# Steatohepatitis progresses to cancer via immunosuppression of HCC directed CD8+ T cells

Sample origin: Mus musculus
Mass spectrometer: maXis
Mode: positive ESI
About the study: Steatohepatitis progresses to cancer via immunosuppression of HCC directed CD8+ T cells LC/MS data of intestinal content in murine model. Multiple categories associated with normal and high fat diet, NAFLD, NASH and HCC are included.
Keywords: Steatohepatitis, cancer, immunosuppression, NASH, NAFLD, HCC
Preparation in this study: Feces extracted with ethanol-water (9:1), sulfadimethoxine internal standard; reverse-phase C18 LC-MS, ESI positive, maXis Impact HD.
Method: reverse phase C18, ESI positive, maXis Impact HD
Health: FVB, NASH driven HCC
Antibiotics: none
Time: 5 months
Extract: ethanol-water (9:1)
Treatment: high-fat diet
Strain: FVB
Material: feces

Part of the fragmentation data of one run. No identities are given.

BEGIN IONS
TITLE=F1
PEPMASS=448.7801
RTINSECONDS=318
215.066 15
337.257 21
355.268 18
373.269 24
413.298 15
419.260 20
428.263 19
429.233 24
431.304 24
437.270 24
437.777 19
446.272 81
446.784 35
447.242 100
END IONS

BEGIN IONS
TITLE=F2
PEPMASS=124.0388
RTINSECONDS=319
123.093 5
124.038 100
124.086 16
END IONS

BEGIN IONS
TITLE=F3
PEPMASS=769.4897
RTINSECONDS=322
137.133 12
209.153 6
239.146 6
279.230 100
280.234 17
344.188 14
353.245 19
355.261 31
356.266 13
371.257 35
373.274 34
374.275 7
389.264 11
409.292 10
END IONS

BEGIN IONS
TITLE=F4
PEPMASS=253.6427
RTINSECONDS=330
143.060 25
146.105 25
163.113 29
170.079 36
180.094 22
183.079 34
192.086 33
193.125 36
199.075 23
206.103 26
215.118 51
224.124 100
233.129 90
235.131 39
END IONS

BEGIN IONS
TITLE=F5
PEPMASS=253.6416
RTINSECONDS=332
91.054 16
107.084 33
151.114 19
192.058 15
205.088 16
215.124 52
224.123 52
233.130 100
236.124 18
242.132 72
244.134 25
244.265 17
245.136 24
251.140 83
END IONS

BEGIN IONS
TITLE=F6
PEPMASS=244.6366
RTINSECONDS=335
81.071 20
143.091 9
170.076 13
171.113 9
185.093 13
194.113 10
223.101 12
224.092 9
224.124 56
233.128 62
234.127 12
242.136 100
242.287 9
243.131 13
END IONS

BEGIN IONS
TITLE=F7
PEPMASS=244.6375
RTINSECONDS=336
83.091 6
170.077 13
179.082 7
193.038 8
200.104 8
201.871 7
206.111 10
214.780 8
215.121 16
224.118 18
231.091 8
233.129 53
242.132 100
243.136 13
END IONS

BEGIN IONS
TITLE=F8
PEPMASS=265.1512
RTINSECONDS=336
157.068 12
169.063 11
186.058 12
192.087 12
196.099 12
206.112 13
215.111 15
217.072 12
224.122 75
233.130 58
242.135 100
251.138 27
254.142 42
263.150 16
END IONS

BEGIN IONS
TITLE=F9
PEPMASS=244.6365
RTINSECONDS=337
107.086 11
157.178 5
196.099 4
197.090 5
206.119 6
210.103 5
214.095 5
215.117 17
216.126 7
221.208 6
224.124 28
233.129 67
242.134 100
242.255 6
END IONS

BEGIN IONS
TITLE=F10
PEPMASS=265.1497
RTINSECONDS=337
107.084 8
143.087 7
161.131 10
177.082 8
205.119 7
206.114 7
215.116 20
224.124 80
233.130 69
242.134 100
245.139 10
251.139 17
254.145 15
263.146 8
END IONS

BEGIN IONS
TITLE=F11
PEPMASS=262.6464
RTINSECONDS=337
146.111 14
169.005 15
169.070 25
170.077 20
177.079 13
184.067 13
203.057 16
206.104 16
215.117 19
224.122 100
233.125 40
235.105 14
242.134 83
261.132 26
END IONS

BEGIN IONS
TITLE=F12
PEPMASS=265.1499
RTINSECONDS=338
157.066 24
176.084 23
194.094 26
206.112 20
208.113 17
215.118 52
224.126 100
225.128 22
233.130 98
242.133 99
251.145 39
254.142 35
255.152 17
263.148 28
END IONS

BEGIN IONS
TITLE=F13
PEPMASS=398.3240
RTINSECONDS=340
81.070 5
97.100 6
102.091 8
119.081 4
145.100 4
235.166 9
238.179 4
245.121 5
257.190 5
354.734 5
381.323 6
383.327 4
396.293 5
398.324 100
END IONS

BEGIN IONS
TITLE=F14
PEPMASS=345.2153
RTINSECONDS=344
146.058 7
147.053 7
170.060 12
180.103 12
184.076 14
185.069 10
206.069 15
207.070 9
216.062 10
219.075 11
256.262 8
284.206 18
285.198 30
345.215 100
END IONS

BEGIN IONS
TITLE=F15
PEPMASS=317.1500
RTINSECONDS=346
124.063 7
148.075 5
178.054 13
180.100 100
180.140 6
181.103 12
196.062 8
224.058 9
240.055 19
242.068 15
258.059 14
275.195 8
303.172 28
315.166 6
END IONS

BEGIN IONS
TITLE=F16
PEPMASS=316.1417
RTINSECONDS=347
99.025 8
120.080 11
166.087 8
171.072 7
180.099 100
181.105 8
196.061 8
204.032 7
208.108 8
214.073 9
240.047 13
303.169 41
309.143 8
314.340 8
END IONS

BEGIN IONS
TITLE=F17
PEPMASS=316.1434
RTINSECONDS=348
97.105 20
99.924 15
165.131 15
175.102 29
180.101 100
215.072 16
215.152 16
222.046 42
225.181 16
242.075 14
256.158 16
264.133 22
303.168 47
316.141 22
END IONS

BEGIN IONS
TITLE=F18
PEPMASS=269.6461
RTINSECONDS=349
97.989 33
135.119 34
140.118 34
143.075 40
169.079 44
195.067 38
205.103 41
227.063 100
228.064 62
253.202 32
255.149 32
258.112 32
259.149 67
261.104 33
END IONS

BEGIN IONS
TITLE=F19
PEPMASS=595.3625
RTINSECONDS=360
180.101 100
181.104 13
188.070 19
205.096 14
303.168 29
305.183 20
337.253 29
462.264 33
463.266 14
480.274 19
498.282 12
541.341 11
559.351 14
595.370 13
END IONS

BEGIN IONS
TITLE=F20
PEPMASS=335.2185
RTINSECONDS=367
99.080 14
119.083 13
220.181 10
223.166 9
227.096 8
241.214 9
287.114 8
298.252 10
316.151 9
316.285 10
318.159 8
318.217 9
333.199 21
335.216 100
END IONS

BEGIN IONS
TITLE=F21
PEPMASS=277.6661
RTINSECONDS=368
95.087 14
135.117 16
145.051 12
177.087 15
195.143 13
206.106 12
225.073 15
225.131 90
228.138 22
231.038 17
237.140 100
246.150 14
249.145 15
257.111 13
END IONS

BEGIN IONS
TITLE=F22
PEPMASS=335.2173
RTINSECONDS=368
83.086 10
92.981 9
147.120 10
211.136 9
217.776 9
245.138 11
257.158 8
258.163 13
269.104 8
279.237 9
315.191 15
319.222 9
333.202 22
335.215 100
END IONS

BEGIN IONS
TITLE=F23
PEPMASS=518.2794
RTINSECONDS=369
132.101 12
395.214 10
413.240 26
431.246 39
449.255 27
467.273 14
468.270 8
493.250 13
495.261 100
496.263 20
499.279 9
515.370 10
516.308 9
516.381 15
END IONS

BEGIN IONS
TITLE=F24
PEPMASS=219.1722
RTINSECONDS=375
95.086 11
133.103 8
142.058 13
146.109 11
161.094 8
165.082 9
169.113 10
189.116 13
195.064 10
203.143 23
208.108 9
215.082 9
216.237 11
219.171 100
END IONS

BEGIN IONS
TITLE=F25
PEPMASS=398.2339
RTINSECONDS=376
97.098 13
119.086 16
127.025 13
131.083 15
135.119 17
146.026 15
161.126 12
163.145 14
179.103 11
335.200 11
379.249 13
381.214 12
383.333 27
398.232 100
END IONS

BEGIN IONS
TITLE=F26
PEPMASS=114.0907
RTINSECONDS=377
113.072 9
113.951 9
114.065 19
114.091 100
END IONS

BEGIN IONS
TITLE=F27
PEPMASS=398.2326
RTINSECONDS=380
85.011 21
86.099 28
105.070 25
109.104 27
127.023 32
133.101 27
145.098 22
147.119 34
159.114 19
177.167 27
189.161 26
199.146 24
396.309 30
398.231 100
END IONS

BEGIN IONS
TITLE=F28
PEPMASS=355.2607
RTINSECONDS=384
84.081 11
107.085 9
123.115 9
131.080 10
133.098 12
145.105 11
147.044 16
159.119 9
161.132 18
213.166 15
215.173 9
254.198 11
337.246 9
355.261 100
END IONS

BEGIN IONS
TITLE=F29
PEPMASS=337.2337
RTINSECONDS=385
91.056 18
93.070 12
97.068 11
136.080 13
136.121 13
151.116 12
167.021 12
201.169 12
282.119 12
293.183 12
319.135 14
330.268 17
335.222 42
337.233 100
END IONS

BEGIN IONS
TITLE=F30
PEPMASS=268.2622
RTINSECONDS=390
83.086 10
93.069 13
123.124 11
131.000 10
135.113 11
149.092 14
157.025 12
177.170 17
191.016 10
196.056 10
207.208 10
238.252 14
258.137 14
268.259 100
END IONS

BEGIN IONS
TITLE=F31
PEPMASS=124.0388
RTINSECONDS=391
101.144 4
124.039 100
END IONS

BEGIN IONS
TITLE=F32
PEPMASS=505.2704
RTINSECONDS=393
76.023 12
91.055 11
116.018 6
119.082 8
131.086 9
133.098 7
145.060 6
162.020 28
179.048 40
409.305 8
502.330 7
503.310 16
503.370 31
505.273 100
END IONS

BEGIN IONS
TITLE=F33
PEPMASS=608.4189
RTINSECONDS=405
161.129 7
357.277 100
358.280 25
395.222 18
413.234 19
414.237 10
431.244 36
432.246 12
447.238 7
449.254 52
450.260 16
467.269 24
599.419 7
608.420 95
END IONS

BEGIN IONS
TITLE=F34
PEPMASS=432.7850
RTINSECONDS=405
147.115 11
357.277 90
358.282 18
395.225 18
403.267 30
403.775 14
412.272 100
412.773 43
413.234 60
414.234 12
421.276 91
421.777 30
422.281 11
431.245 74
END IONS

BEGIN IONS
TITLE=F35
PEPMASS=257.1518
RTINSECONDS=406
95.086 9
170.077 11
177.082 9
184.089 9
216.124 11
225.130 62
226.131 14
233.129 10
234.136 100
235.136 17
237.141 34
243.142 26
246.145 77
255.152 21
END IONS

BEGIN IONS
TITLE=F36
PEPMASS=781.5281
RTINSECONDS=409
247.167 4
307.261 25
308.264 5
339.265 7
357.277 100
358.280 17
375.287 15
END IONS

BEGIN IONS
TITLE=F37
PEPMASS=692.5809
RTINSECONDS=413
252.266 9
264.270 5
282.277 85
283.280 14
300.288 100
301.291 19
END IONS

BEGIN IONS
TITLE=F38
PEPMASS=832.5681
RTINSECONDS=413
268.262 4
299.257 47
300.259 8
357.276 10
422.261 11
440.275 100
441.277 25
END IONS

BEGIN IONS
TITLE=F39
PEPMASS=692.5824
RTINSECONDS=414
252.270 7
264.268 5
282.278 100
283.280 27
300.287 79
301.291 19
END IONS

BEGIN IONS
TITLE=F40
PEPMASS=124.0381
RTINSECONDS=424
123.054 15
123.091 3
124.039 100
124.085 18
END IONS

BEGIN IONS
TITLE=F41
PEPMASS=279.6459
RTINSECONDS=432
104.109 40
107.088 23
118.920 41
123.112 23
137.135 37
152.182 35
154.938 24
167.048 35
180.957 24
184.074 100
228.982 26
255.135 33
258.097 24
271.155 26
END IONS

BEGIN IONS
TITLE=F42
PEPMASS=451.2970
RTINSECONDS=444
162.022 6
179.046 14
282.277 14
313.272 100
314.275 12
393.239 5
436.281 20
451.295 6
END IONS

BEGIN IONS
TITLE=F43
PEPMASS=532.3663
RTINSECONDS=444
81.072 2
135.113 2
138.134 2
155.081 4
201.066 10
213.122 2
226.131 2
249.176 2
260.117 2
529.306 2
529.347 4
530.316 2
530.356 3
532.367 100
END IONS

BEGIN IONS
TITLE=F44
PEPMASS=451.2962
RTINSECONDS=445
162.020 4
179.047 12
216.060 8
282.276 10
313.272 100
314.275 12
393.235 4
436.281 21
END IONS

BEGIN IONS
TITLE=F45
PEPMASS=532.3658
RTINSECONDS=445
135.120 2
172.084 2
189.169 2
201.069 12
213.121 4
259.096 3
260.111 3
293.165 2
361.263 2
387.321 4
529.333 4
530.324 4
530.343 4
532.365 100
END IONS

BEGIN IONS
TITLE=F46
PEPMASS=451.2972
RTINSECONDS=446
162.023 6
179.047 14
216.060 5
282.276 14
313.272 100
314.276 10
393.237 10
436.281 26
451.291 4
END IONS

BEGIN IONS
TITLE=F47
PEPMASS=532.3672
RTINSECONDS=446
81.074 5
155.083 5
201.068 10
211.182 4
244.097 6
260.119 6
361.275 6
362.271 5
504.520 4
516.292 4
529.329 6
530.335 4
530.389 5
532.367 100
END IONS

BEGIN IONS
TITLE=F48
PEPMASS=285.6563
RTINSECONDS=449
104.108 31
130.032 24
136.930 40
163.114 29
180.964 28
184.073 100
208.003 25
215.153 25
228.132 27
232.039 29
265.131 27
266.287 50
276.882 34
277.151 39
END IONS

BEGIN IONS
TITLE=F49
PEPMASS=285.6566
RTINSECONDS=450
85.104 55
107.087 100
129.031 47
136.929 68
172.953 68
184.070 89
228.977 50
247.118 88
254.999 79
265.136 99
267.269 92
273.145 49
274.107 59
277.149 73
END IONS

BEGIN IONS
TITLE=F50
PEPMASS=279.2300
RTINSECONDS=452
81.073 100
95.086 97
104.109 56
119.084 80
131.003 56
132.021 61
133.111 56
136.932 62
137.097 62
137.131 79
138.133 71
165.049 61
257.152 61
261.121 56
END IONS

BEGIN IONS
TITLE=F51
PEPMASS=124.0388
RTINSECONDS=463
93.026 7
124.038 100
END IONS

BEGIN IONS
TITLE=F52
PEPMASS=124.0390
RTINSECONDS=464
123.099 5
123.120 6
124.038 100
124.085 23
END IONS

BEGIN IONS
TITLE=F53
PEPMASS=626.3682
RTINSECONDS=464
155.009 10
165.088 12
277.220 9
286.067 51
292.297 30
307.270 13
310.309 9
471.568 11
534.309 9
542.326 10
590.363 9
623.402 12
624.434 16
626.367 100
END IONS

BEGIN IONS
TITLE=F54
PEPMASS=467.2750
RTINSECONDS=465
149.093 35
155.013 17
189.126 52
231.131 17
313.274 100
314.272 31
327.288 90
328.288 20
393.233 50
411.354 36
429.374 21
449.269 26
450.298 47
465.309 18
END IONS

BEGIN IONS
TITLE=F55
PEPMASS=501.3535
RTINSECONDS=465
104.106 4
187.032 6
227.089 4
304.151 5
313.273 11
443.255 15
445.268 4
478.288 5
484.311 4
498.347 5
499.315 13
499.373 20
499.792 4
501.353 100
END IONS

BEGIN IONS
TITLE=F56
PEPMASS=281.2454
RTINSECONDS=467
81.071 39
83.087 99
136.932 83
147.111 54
153.130 59
181.159 55
184.073 63
245.231 100
247.138 42
250.158 50
256.868 45
263.240 98
268.146 42
281.243 53
END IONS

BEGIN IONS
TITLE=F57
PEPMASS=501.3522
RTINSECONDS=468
128.019 6
135.083 5
140.067 5
164.007 6
304.162 11
339.278 5
447.354 5
459.247 11
462.277 8
482.279 5
498.359 11
499.307 13
499.372 20
501.350 100
END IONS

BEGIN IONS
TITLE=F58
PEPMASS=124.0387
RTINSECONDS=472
123.057 8
123.091 13
124.001 5
124.041 100
124.087 62
END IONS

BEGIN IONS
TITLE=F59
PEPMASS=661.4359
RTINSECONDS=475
229.154 100
230.159 13
339.287 5
389.181 5
661.435 48
END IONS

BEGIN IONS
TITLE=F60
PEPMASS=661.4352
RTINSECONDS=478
229.153 100
230.156 15
389.182 6
661.435 38
END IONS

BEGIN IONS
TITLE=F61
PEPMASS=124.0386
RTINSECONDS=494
93.021 5
124.039 100
END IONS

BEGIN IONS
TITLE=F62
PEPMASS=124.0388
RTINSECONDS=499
122.152 3
124.039 100
END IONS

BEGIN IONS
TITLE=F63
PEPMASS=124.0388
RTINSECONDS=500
95.085 6
124.039 100
END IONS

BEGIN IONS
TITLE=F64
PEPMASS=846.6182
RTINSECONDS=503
104.108 8
487.277 34
488.280 9
546.351 100
547.356 33
END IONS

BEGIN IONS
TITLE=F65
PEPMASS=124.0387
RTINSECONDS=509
80.041 6
124.040 100
END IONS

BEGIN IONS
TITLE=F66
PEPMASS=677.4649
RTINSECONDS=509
114.103 7
169.157 18
170.157 4
223.203 4
252.241 4
318.296 6
334.284 6
335.294 4
659.447 5
660.464 4
673.936 5
674.501 4
675.463 4
677.462 100
END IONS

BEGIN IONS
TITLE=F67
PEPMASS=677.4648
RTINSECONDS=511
114.103 4
169.157 20
174.091 3
182.163 7
183.180 3
211.100 3
264.235 3
329.175 3
334.287 9
545.307 3
659.459 7
673.917 4
675.466 6
677.463 100
END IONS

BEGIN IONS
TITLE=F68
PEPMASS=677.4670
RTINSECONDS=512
114.103 5
115.111 5
133.104 5
169.159 36
324.256 5
334.281 9
335.295 5
673.924 8
674.420 4
674.495 6
674.583 5
675.387 7
675.476 6
677.465 100
END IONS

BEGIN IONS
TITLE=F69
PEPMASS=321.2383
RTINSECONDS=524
89.023 5
103.039 6
123.112 5
145.084 8
165.074 5
189.006 6
193.028 6
201.174 7
203.143 10
209.110 5
247.038 5
259.244 5
306.245 7
321.237 100
END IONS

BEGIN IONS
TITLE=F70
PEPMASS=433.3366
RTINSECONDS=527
109.102 4
136.047 3
145.105 3
165.086 7
257.190 2
397.306 5
398.313 4
415.320 12
416.325 3
431.247 3
431.277 5
431.340 4
431.783 3
433.340 100
END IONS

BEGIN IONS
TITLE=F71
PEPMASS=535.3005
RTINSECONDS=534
135.080 12
184.070 54
185.074 13
195.003 40
287.240 16
337.257 13
341.304 25
480.274 15
483.363 12
520.418 12
532.348 14
533.301 11
533.382 39
535.300 100
END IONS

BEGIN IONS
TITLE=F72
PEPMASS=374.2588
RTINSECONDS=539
85.104 20
95.085 28
112.031 51
131.085 25
137.130 21
149.009 33
214.937 26
223.054 28
245.143 21
276.138 24
315.310 21
323.145 21
337.202 76
374.257 100
END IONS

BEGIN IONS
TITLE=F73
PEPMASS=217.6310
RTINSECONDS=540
81.070 13
107.085 13
122.106 12
131.002 56
149.013 100
167.020 23
183.115 26
184.117 18
192.115 12
193.156 18
196.221 13
197.121 66
206.121 47
215.130 19
END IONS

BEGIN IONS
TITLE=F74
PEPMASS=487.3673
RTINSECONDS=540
97.104 5
128.074 4
135.115 5
170.126 4
234.086 4
353.191 6
363.289 5
466.261 4
467.315 4
473.281 4
473.356 4
485.283 18
485.326 22
487.369 100
END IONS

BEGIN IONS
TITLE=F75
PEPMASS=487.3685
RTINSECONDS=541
83.094 5
132.102 6
208.957 4
209.153 4
234.086 14
235.214 4
289.147 6
352.766 4
355.199 3
466.389 4
484.405 5
485.288 25
485.329 27
487.365 100
END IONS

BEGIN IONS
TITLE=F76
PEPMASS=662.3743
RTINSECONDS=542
131.084 13
197.080 100
237.109 20
261.226 9
305.208 10
317.060 12
332.184 10
386.262 9
412.256 9
659.404 9
659.508 12
660.425 11
660.502 12
662.373 36
END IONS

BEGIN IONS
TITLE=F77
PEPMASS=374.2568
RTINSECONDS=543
81.071 6
109.104 4
112.027 9
130.998 9
149.012 10
197.119 6
206.123 5
263.235 7
319.196 13
337.203 49
337.272 4
338.212 6
355.212 4
374.257 100
END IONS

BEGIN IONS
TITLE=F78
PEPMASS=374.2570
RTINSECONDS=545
93.071 4
95.087 4
131.000 10
149.013 11
167.022 5
197.118 6
206.122 8
263.237 5
264.242 3
319.193 9
337.202 24
338.209 3
355.212 5
374.258 100
END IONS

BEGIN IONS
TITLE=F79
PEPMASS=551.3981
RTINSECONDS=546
184.070 5
206.122 9
251.200 5
337.203 21
374.196 7
374.257 100
374.761 41
375.183 5
375.257 9
376.256 5
533.392 5
548.374 9
549.377 12
551.392 11
END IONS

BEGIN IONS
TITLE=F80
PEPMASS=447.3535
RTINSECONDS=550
109.099 4
121.103 4
147.124 3
153.054 6
182.951 5
183.040 5
374.267 3
377.270 4
409.204 3
411.323 4
429.369 4
445.330 6
445.379 4
447.353 100
END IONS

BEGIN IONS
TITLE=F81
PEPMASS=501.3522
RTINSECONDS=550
98.984 5
147.115 6
155.013 7
173.020 20
229.031 7
251.173 5
327.324 9
347.257 6
462.266 6
481.270 5
498.317 15
499.339 54
499.369 61
501.355 100
END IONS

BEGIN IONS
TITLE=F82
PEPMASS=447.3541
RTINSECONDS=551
149.093 8
161.129 3
177.049 4
374.253 3
377.262 3
378.271 4
379.287 3
387.318 4
411.325 4
413.345 5
432.359 5
444.325 4
445.319 6
447.354 100
END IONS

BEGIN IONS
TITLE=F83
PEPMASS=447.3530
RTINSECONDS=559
81.071 1
107.091 1
165.052 2
165.091 1
174.049 1
243.127 1
375.226 1
413.333 1
427.349 1
431.355 1
445.273 2
445.339 2
445.373 1
447.355 100
END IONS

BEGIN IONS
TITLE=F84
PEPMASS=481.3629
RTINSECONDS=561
119.081 10
191.100 6
223.064 8
239.165 6
271.182 6
297.077 7
299.056 8
300.068 10
318.218 7
463.342 6
478.388 6
479.332 11
479.408 8
481.364 100
END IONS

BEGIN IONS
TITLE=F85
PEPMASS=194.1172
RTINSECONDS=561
79.057 42
110.081 31
120.080 38
130.997 58
135.042 100
149.009 85
154.960 36
164.984 36
173.884 27
END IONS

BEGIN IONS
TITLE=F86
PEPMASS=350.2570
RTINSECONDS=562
97.105 5
112.028 22
131.000 7
149.014 8
223.047 8
231.140 23
295.196 5
313.201 8
327.265 9
327.760 8
331.213 6
331.295 5
335.295 5
350.256 100
END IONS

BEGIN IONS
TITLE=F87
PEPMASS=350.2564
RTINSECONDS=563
85.102 14
112.028 55
149.007 12
206.921 12
223.046 13
231.143 28
239.230 9
241.115 8
313.210 18
313.260 9
314.210 9
331.212 33
348.260 12
350.258 100
END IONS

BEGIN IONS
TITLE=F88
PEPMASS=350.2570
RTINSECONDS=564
95.088 15
112.023 24
149.014 23
174.993 27
223.052 24
283.114 18
309.128 16
310.081 15
313.277 24
327.758 34
331.209 56
332.227 16
348.257 59
350.260 100
END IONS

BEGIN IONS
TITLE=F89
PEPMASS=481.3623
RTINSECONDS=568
150.140 5
179.068 15
191.104 5
297.079 5
339.290 5
341.293 4
443.346 5
447.355 6
478.327 7
478.358 6
479.281 9
479.314 7
479.357 8
481.368 100
END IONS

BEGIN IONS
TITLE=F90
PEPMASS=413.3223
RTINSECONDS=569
81.070 6
133.032 8
150.060 11
174.110 5
200.158 3
224.160 3
250.175 3
268.061 4
313.207 7
322.316 3
331.214 3
392.709 5
393.354 4
413.322 100
END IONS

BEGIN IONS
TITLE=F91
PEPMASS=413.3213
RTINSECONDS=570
150.057 7
178.102 4
203.178 6
231.132 4
251.231 4
313.209 14
331.211 15
332.210 5
336.034 5
355.893 4
386.705 5
398.266 4
411.280 6
413.321 100
END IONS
